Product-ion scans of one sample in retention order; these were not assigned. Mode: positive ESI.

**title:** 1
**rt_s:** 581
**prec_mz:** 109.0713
m/z intensity
109.074 100
109.091 32
109.114 26

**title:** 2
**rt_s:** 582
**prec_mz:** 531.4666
m/z intensity
142.935 100
158.961 24
162.134 24
175.137 30
389.211 19
466.710 18
511.267 37
512.276 17
529.315 25
529.408 18

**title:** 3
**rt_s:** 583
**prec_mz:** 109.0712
m/z intensity
109.074 100

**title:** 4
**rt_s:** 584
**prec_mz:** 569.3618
m/z intensity
164.918 100
183.217 19
200.895 47
215.160 19
337.390 15
346.381 15
459.281 19
528.343 16
536.903 18
566.719 24

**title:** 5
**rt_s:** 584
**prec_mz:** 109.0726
m/z intensity
109.076 100

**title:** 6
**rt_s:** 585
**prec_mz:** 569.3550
m/z intensity
75.042 20
164.920 100
166.918 17
173.081 23
175.131 19
175.182 19
216.920 17
288.201 18
326.881 17
526.005 22

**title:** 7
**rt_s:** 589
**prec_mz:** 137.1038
m/z intensity
120.055 74
137.104 100

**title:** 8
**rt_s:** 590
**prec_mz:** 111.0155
m/z intensity
93.043 100

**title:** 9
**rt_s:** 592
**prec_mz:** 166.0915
m/z intensity
124.085 100
148.088 21
149.076 18

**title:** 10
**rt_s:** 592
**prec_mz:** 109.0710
m/z intensity
109.076 100

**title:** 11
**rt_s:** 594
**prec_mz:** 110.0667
m/z intensity
93.056 31
108.005 5
110.069 100

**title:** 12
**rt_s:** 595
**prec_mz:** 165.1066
m/z intensity
110.069 93
124.088 100
125.069 95
147.088 75
148.085 37

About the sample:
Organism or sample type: Homo sapiens
Instrument: maXis
Preparation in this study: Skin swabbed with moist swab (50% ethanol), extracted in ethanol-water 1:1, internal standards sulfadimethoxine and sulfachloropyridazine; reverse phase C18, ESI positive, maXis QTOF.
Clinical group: healthy
Material: facial skin swab
Method: C18 reverse phase, ESI positive, maXis
Extract: ethanol-water 1:1
Project: Shiseido skin samples
